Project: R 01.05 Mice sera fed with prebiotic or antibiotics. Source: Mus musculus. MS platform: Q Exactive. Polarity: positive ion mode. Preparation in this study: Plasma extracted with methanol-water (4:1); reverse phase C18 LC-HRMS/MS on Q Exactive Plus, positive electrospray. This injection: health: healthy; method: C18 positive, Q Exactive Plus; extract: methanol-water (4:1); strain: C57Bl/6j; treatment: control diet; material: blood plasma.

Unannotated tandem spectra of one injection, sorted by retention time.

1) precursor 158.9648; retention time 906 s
90.978;999 72.046;157
72.082;80 86.994;36

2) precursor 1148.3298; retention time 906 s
91.058;999 114.074;270
73.048;251 285.010;163
299.063;155 268.978;127
225.044;119 371.101;111
167.057;100 283.033;78

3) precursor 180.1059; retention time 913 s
180.106;999 116.973;599
96.996;457 60.082;421
139.989;413 57.936;177
98.962;69 120.012;61
113.965;45 72.938;40

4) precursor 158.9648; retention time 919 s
90.978;999 72.045;72
72.082;23

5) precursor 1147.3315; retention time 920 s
91.058;999 114.074;359
73.048;319 299.063;224
285.010;189 359.030;140
268.980;128 225.044;126
167.056;123 445.123;107

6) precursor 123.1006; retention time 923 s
123.101;999 83.061;19
80.058;6 82.054;6
95.921;5 82.066;5

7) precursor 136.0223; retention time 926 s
136.022;999 109.011;19
69.074;18 91.055;17
121.091;12

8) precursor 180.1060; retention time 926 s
180.106;999 60.082;330
96.996;321 116.973;71
120.012;69 139.989;55
57.936;29 78.986;20
126.860;15 141.150;13

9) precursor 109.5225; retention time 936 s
69.073;999 72.938;748
68.051;676 88.091;499

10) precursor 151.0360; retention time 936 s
111.021;999 115.965;950
88.005;886 97.010;422
133.975;321 138.981;252
116.973;160 113.964;142
128.020;116 87.005;88

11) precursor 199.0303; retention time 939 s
125.003;999 128.951;645
106.993;624 158.004;620
55.935;594 97.009;325
158.962;318 146.962;272
176.014;223 135.946;189

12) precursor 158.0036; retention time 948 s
125.003;999 97.009;627
106.993;482 55.936;379
78.998;183 148.019;125
130.009;86 128.951;81
72.938;70 120.024;65

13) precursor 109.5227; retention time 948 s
72.938;999 68.436;638
68.433;611 50.650;321
68.233;289 56.008;281

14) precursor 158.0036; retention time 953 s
125.003;999 97.009;637
55.936;600 106.993;477
78.998;178 128.952;143
146.962;91 148.019;89
135.946;83 130.009;80

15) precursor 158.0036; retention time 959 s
125.003;999 55.935;674
97.009;626 106.993;479
128.952;187 78.998;151
146.962;146 72.938;115
135.946;102 90.949;71

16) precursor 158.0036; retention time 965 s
125.003;999 55.936;687
97.009;617 106.993;456
128.952;193 78.998;156
72.938;132 146.962;118
135.946;98 90.949;72

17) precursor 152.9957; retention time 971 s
70.943;999 111.969;896
129.980;372 88.953;211
68.978;42 152.996;37
88.969;29 113.964;23
55.935;22 68.073;22

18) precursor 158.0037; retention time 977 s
125.003;999 55.936;635
97.009;596 106.993;503
128.952;217 78.998;160
146.962;121 72.938;104
135.946;100 153.957;70

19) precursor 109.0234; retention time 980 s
87.005;999 72.938;603
90.949;386 86.007;302
70.943;244 96.010;149
67.055;141 55.935;114
88.953;97 78.000;71

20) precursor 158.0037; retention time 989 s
125.003;999 55.936;632
97.009;604 106.993;464
128.952;180 78.998;147
72.938;130 146.962;106
111.969;92 135.946;83

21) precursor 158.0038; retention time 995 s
125.003;999 97.009;587
106.993;496 55.936;471
78.998;142 111.969;135
128.952;132 146.962;103
135.946;85 70.943;74

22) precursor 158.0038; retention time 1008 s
125.003;999 97.009;645
55.936;556 106.993;481
111.969;149 78.998;145
128.951;134 146.962;113
135.946;95 72.938;88

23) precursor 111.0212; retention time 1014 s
55.055;999 56.966;880
88.005;601 97.011;529
83.050;508 57.936;414
70.943;327 72.938;271
55.019;208 65.040;207

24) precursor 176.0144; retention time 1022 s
125.003;999 106.993;500
97.009;479 55.936;415
158.004;262 128.952;255
146.962;194 176.014;149
135.946;135 88.969;97

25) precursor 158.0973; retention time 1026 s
125.003;999 55.936;641
97.009;595 158.097;489
106.993;436 128.952;204
111.969;183 146.962;146
78.998;139 72.938;114

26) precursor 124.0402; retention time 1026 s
124.040;999 112.040;212
96.045;116 68.050;45
112.047;39

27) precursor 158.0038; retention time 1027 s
125.003;999 97.009;591
106.993;441 55.935;438
111.969;163 78.998;139
128.952;106 70.943;103
146.962;80 72.938;79

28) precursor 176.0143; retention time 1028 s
125.003;999 106.993;466
97.009;435 55.936;404
158.004;246 128.952;233
146.962;209 176.015;129
135.946;105 78.998;95

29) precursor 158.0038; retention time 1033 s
125.003;999 97.009;618
55.936;476 106.993;475
111.969;176 78.998;142
128.952;128 70.943;122
146.962;95 54.948;78

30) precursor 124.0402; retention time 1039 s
124.040;999 112.040;314
96.046;143 68.051;46

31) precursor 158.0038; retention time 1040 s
125.003;999 97.009;660
106.993;438 55.935;405
111.969;203 70.943;153
128.951;137 78.998;126
146.962;96 129.980;80

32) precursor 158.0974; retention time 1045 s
125.003;999 97.009;649
55.936;585 158.097;563
106.993;446 111.969;199
128.952;158 78.998;135
70.943;124 146.962;110

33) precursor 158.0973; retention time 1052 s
125.003;999 97.009;639
158.097;542 55.935;519
106.993;477 111.969;202
128.952;158 70.943;124
146.962;120 78.998;119

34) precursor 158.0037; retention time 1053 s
125.003;999 97.009;662
106.993;449 55.936;403
111.969;204 70.943;137
78.998;134 128.952;106
146.962;98 129.980;82

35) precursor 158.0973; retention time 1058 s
125.003;999 97.009;639
55.936;559 158.097;542
106.993;460 111.969;219
128.951;158 70.943;130
78.998;119 146.962;111

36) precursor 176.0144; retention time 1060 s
125.003;999 97.009;480
106.993;426 55.936;419
128.952;223 158.004;217
146.962;158 176.014;123
78.998;111 135.946;102

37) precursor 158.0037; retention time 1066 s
125.003;999 97.009;589
106.993;420 55.936;332
111.969;193 78.998;125
70.943;120 129.980;101
128.952;84 53.040;82

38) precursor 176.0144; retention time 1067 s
125.003;999 106.993;464
97.009;446 55.936;332
158.004;272 128.952;191
146.962;178 176.014;126
135.946;115 88.969;96

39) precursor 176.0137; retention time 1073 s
125.003;999 106.992;473
97.008;446 55.935;352
158.003;238 128.951;220
146.961;175 176.014;129
135.945;111 78.998;93

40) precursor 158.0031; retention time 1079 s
125.003;999 97.008;622
106.992;503 55.935;358
111.969;215 78.998;140
70.943;122 128.951;104
129.979;96 146.962;67

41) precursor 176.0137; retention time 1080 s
125.003;999 106.992;466
97.008;465 55.935;337
158.003;235 128.951;234
146.961;171 176.014;127
135.946;97 78.998;87
